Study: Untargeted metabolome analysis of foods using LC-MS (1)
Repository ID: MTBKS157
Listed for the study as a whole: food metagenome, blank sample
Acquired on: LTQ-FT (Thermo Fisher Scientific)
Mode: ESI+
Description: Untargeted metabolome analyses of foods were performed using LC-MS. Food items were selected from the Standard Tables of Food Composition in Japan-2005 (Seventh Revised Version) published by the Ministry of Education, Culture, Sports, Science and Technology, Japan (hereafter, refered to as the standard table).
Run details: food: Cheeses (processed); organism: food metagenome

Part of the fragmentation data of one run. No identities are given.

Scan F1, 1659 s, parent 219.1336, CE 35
Big peaks (33-100%): 201.040 / 173.070 / 131.989.

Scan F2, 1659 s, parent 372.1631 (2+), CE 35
Big peaks (33-100%): 363.229 / 499.309 / 245.026. Mid-size peaks (8-33%): 354.320 / 217.134. Small peaks (0-8%): 596.338 / 345.257.

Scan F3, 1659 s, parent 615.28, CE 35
Big peaks (33-100%): 247.180 / 369.311 / 597.355 / 351.291. Mid-size peaks (8-33%): 358.110 / 466.311 / 376.127 / 240.202 / 388.267 / 596.415.

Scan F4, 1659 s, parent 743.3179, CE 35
Big peaks (33-100%): 596.453. Mid-size peaks (8-33%): 568.364 / 483.262 / 398.404 / 725.393 / 628.493 / 499.324 / 437.259 / 481.463 / 578.403.

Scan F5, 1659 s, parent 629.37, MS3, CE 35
Big peaks (33-100%): 430.274 / 611.344 / 612.319. Mid-size peaks (8-33%): 498.262 / 594.377 / 480.247 / 370.274 / 329.285 / 413.327 / 585.448.

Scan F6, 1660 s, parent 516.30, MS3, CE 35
Big peaks (33-100%): 498.304. Mid-size peaks (8-33%): 317.188 / 499.218 / 481.232 / 388.119. Small peaks (0-8%): 454.215 / 358.222 / 216.194 / 455.136.

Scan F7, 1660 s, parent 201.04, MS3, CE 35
Big peaks (33-100%): 173.113. Mid-size peaks (8-33%): 172.236. Small peaks (0-8%): 155.024.

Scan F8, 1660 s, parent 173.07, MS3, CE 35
Big peaks (33-100%): 86.885 / 128.010 / 85.864. Mid-size peaks (8-33%): 143.044. Small peaks (0-8%): 155.965 / 116.943.

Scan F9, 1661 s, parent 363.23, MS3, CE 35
Big peaks (33-100%): 354.305. Mid-size peaks (8-33%): 345.378 / 333.268. Small peaks (0-8%): 336.434 / 287.768.

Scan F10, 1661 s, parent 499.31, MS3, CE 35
Big peaks (33-100%): 239.150 / 352.216 / 446.438. Mid-size peaks (8-33%): 481.281 / 195.030. Small peaks (0-8%): 455.299 / 398.369 / 464.399 / 420.332.

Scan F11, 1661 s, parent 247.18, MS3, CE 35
Big peaks (33-100%): 201.036 / 229.103 / 149.995. Mid-size peaks (8-33%): 153.212 / 129.893 / 116.108 / 198.989 / 131.960.

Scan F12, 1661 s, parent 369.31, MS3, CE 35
Big peaks (33-100%): 351.321 / 222.192. Mid-size peaks (8-33%): 240.097 / 286.398.

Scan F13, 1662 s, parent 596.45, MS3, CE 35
Big peaks (33-100%): 578.339 / 568.398 / 483.225. Mid-size peaks (8-33%): 552.143 / 560.357 / 534.525 / 437.323 / 368.157. Small peaks (0-8%): 467.283 / 366.299.

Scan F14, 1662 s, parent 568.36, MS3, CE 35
Big peaks (33-100%): 551.438 / 550.647 / 483.348 / 422.341. Mid-size peaks (8-33%): 533.494 / 385.396 / 505.376 / 368.510 / 262.100 / 255.892.

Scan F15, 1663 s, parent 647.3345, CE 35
Big peaks (33-100%): 629.382 / 516.353. Mid-size peaks (8-33%): 448.273 / 429.216 / 498.264 / 411.198 / 611.385 / 430.298 / 630.353. Small peaks (0-8%): 612.393.

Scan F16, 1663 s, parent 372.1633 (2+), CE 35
Big peaks (33-100%): 363.256 / 499.318 / 245.025. Mid-size peaks (8-33%): 354.369 / 217.144. Small peaks (0-8%): 596.340.

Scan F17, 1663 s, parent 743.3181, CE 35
Big peaks (33-100%): 596.349. Mid-size peaks (8-33%): 483.298 / 568.326 / 499.306 / 725.409 / 578.336 / 628.283. Small peaks (0-8%): 726.358 / 398.384 / 465.206.

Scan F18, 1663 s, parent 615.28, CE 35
Big peaks (33-100%): 247.082 / 369.241 / 351.283 / 597.448. Mid-size peaks (8-33%): 466.402 / 596.828 / 376.150 / 358.157 / 240.258 / 606.281.

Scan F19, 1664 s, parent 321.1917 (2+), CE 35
Big peaks (33-100%): 312.701. Mid-size peaks (8-33%): 379.283 / 263.141 / 313.370. Small peaks (0-8%): 298.214 / 362.355 / 494.380 / 361.354 / 513.327 / 289.811.

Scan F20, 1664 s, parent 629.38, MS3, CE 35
Big peaks (33-100%): 430.272 / 611.350 / 612.386. Mid-size peaks (8-33%): 594.353 / 498.312 / 480.260 / 413.323 / 585.434 / 329.285 / 411.173.

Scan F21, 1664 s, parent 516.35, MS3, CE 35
Big peaks (33-100%): 498.325. Mid-size peaks (8-33%): 317.223 / 481.378 / 499.260 / 388.196. Small peaks (0-8%): 480.369 / 300.187 / 463.488 / 370.190 / 287.146.

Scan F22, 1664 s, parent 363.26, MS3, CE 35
Big peaks (33-100%): 354.270. Mid-size peaks (8-33%): 345.224 / 346.006 / 333.259. Small peaks (0-8%): 340.352 / 336.372 / 327.767 / 287.632 / 324.250 / 305.878.

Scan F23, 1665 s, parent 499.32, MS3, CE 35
Big peaks (33-100%): 352.242 / 239.196 / 446.436. Mid-size peaks (8-33%): 481.340 / 195.086. Small peaks (0-8%): 464.234 / 222.083 / 308.173 / 261.008.

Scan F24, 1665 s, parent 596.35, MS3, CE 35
Big peaks (33-100%): 578.325 / 568.432. Mid-size peaks (8-33%): 483.306 / 560.375 / 481.338 / 467.438 / 552.434 / 449.353 / 534.378 / 550.435.

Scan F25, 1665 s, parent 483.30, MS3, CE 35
Big peaks (33-100%): 465.227 / 455.252. Mid-size peaks (8-33%): 466.321 / 439.200 / 437.252. Small peaks (0-8%): 422.017 / 368.249 / 221.193.

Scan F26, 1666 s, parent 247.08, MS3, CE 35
Big peaks (33-100%): 199.163 / 129.882 / 152.953 / 69.813.

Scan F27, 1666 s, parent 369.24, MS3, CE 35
Big peaks (33-100%): 351.323 / 222.078. Mid-size peaks (8-33%): 240.120. Small peaks (0-8%): 333.395 / 286.099 / 323.413.

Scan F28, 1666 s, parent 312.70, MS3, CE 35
Big peaks (33-100%): 263.213 / 289.790. Mid-size peaks (8-33%): 303.479 / 279.169 / 298.291 / 239.292 / 110.020. Small peaks (0-8%): 137.914 / 264.262 / 119.952.

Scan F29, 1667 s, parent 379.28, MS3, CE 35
Big peaks (33-100%): 361.269. Mid-size peaks (8-33%): 362.397 / 351.343 / 221.165. Small peaks (0-8%): 251.103 / 242.295 / 224.225 / 334.387.

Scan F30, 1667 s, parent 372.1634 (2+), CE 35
Big peaks (33-100%): 363.226 / 499.274 / 245.010. Mid-size peaks (8-33%): 354.354 / 217.070 / 363.908. Small peaks (0-8%): 596.352 / 500.364 / 345.282.

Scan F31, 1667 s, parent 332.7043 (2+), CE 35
Big peaks (33-100%): 324.356. Mid-size peaks (8-33%): 536.397. Small peaks (0-8%): 315.414 / 499.377 / 517.411 / 500.399.

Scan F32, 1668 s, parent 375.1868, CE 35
Big peaks (33-100%): 357.125. Mid-size peaks (8-33%): 340.058 / 339.141. Small peaks (0-8%): 244.077 / 358.151.

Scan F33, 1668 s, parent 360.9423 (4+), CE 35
Big peaks (33-100%): 437.540 / 349.189 / 413.946 / 400.047. Mid-size peaks (8-33%): 390.953 / 318.634 / 338.537 / 213.039 / 244.190 / 302.625.

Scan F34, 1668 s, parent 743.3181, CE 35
Big peaks (33-100%): 596.350. Mid-size peaks (8-33%): 483.285 / 568.437 / 725.378 / 499.389 / 398.252 / 628.347 / 726.445. Small peaks (0-8%): 465.206 / 578.359.

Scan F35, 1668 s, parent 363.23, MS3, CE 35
Big peaks (33-100%): 354.195 / 345.427. Mid-size peaks (8-33%): 354.804 / 333.158. Small peaks (0-8%): 324.191 / 288.046 / 340.309 / 147.921 / 261.171.

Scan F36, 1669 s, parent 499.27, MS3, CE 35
Big peaks (33-100%): 352.256 / 239.093. Mid-size peaks (8-33%): 446.396 / 481.316. Small peaks (0-8%): 194.997 / 398.357 / 222.001 / 334.460 / 261.290 / 464.348.

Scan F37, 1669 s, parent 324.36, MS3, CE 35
Big peaks (33-100%): 315.716. Mid-size peaks (8-33%): 119.998 / 166.029 / 306.274 / 240.175 / 301.123 / 225.221 / 197.092 / 307.145. Small peaks (0-8%): 250.653.

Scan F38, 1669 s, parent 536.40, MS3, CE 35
Big peaks (33-100%): 294.152. Mid-size peaks (8-33%): 371.146 / 243.013 / 518.425 / 276.435 / 423.411 / 500.428. Small peaks (0-8%): 501.168 / 277.043 / 215.406.

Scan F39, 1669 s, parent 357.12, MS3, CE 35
Big peaks (33-100%): 340.163 / 339.200. Mid-size peaks (8-33%): 131.987 / 226.047 / 321.962 / 311.081 / 294.173. Small peaks (0-8%): 312.311 / 320.853.

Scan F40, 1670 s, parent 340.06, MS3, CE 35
Big peaks (33-100%): 294.211 / 321.645 / 322.274 / 312.063. Mid-size peaks (8-33%): 325.058 / 293.214. Small peaks (0-8%): 210.212 / 208.043 / 304.281.

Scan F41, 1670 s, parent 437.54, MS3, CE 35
Big peaks (33-100%): 413.718 / 411.705 / 381.330 / 281.795 / 430.544 / 412.348 / 414.529. Mid-size peaks (8-33%): 416.318 / 375.852 / 425.979.

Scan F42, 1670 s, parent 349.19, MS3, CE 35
Big peaks (33-100%): 302.675 / 286.649 / 244.272. Mid-size peaks (8-33%): 338.499 / 335.077 / 337.328 / 226.254 / 277.363 / 323.157 / 315.439.

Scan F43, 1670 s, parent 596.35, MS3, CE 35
Big peaks (33-100%): 578.405 / 568.393. Mid-size peaks (8-33%): 483.302 / 465.151 / 552.410 / 560.378 / 352.277 / 348.325 / 534.420 / 467.397.

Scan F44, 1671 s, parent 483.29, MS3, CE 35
Big peaks (33-100%): 465.277 / 455.321. Mid-size peaks (8-33%): 439.413 / 244.891 / 436.970. Small peaks (0-8%): 239.180 / 222.100 / 466.313 / 368.343 / 447.166.

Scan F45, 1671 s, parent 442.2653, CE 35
Big peaks (33-100%): 230.100. Small peaks (0-8%): 213.150.

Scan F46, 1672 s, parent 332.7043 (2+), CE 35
Big peaks (33-100%): 324.346. Mid-size peaks (8-33%): 536.341. Small peaks (0-8%): 499.433 / 517.376 / 423.365 / 500.385.

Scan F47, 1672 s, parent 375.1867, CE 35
Big peaks (33-100%): 357.148. Mid-size peaks (8-33%): 340.039. Small peaks (0-8%): 244.072 / 339.102 / 358.249 / 226.092.

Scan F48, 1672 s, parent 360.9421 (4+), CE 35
Big peaks (33-100%): 437.568 / 349.180 / 413.978 / 400.216 / 390.828. Mid-size peaks (8-33%): 212.997 / 384.115 / 302.862 / 318.669 / 498.598.

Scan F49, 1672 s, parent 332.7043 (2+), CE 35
Big peaks (33-100%): 324.390. Mid-size peaks (8-33%): 536.354. Small peaks (0-8%): 517.440 / 499.375 / 500.371 / 325.332 / 315.353 / 129.035 / 166.069.

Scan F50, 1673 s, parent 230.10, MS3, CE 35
Big peaks (33-100%): 213.053. Mid-size peaks (8-33%): 133.040 / 212.233. Small peaks (0-8%): 69.979 / 115.962.

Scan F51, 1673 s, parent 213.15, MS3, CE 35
Big peaks (33-100%): 69.898. Mid-size peaks (8-33%): 185.088 / 116.348 / 167.146 / 125.051 / 141.174.

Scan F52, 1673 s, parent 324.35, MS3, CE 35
Big peaks (33-100%): 315.606. Mid-size peaks (8-33%): 119.926 / 316.327 / 166.039 / 240.092 / 301.356 / 306.393 / 294.216. Small peaks (0-8%): 197.207 / 225.181.

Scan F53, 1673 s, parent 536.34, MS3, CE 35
Big peaks (33-100%): 294.240 / 371.318. Mid-size peaks (8-33%): 423.683 / 518.480 / 258.006 / 500.395 / 389.185. Small peaks (0-8%): 240.285 / 277.141 / 501.615.

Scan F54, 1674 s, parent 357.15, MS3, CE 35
Big peaks (33-100%): 340.113 / 339.068. Mid-size peaks (8-33%): 226.112 / 132.060 / 321.966 / 311.106 / 294.268. Small peaks (0-8%): 312.156 / 321.265.

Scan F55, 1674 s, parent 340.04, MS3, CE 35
Big peaks (33-100%): 294.207 / 321.827. Mid-size peaks (8-33%): 311.502. Small peaks (0-8%): 312.179 / 279.383.

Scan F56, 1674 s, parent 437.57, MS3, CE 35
Big peaks (33-100%): 413.784 / 411.909 / 381.383. Mid-size peaks (8-33%): 346.293 / 281.903 / 430.358 / 416.459 / 414.506 / 379.598 / 370.614.

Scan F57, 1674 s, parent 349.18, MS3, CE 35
Big peaks (33-100%): 302.719 / 286.744 / 244.219 / 338.704 / 334.997. Mid-size peaks (8-33%): 277.323 / 280.536 / 191.048 / 287.531 / 297.431.

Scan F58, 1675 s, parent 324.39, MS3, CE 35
Big peaks (33-100%): 315.628 / 316.274. Mid-size peaks (8-33%): 166.063 / 119.929 / 240.129 / 306.463 / 224.998 / 301.630 / 294.319 / 197.207.

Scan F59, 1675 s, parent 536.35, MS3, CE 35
Big peaks (33-100%): 294.216 / 371.249 / 518.310. Mid-size peaks (8-33%): 433.663 / 423.424 / 500.657. Small peaks (0-8%): 336.065 / 215.495 / 434.739.

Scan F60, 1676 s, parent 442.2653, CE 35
Big peaks (33-100%): 230.112. Small peaks (0-8%): 213.188.
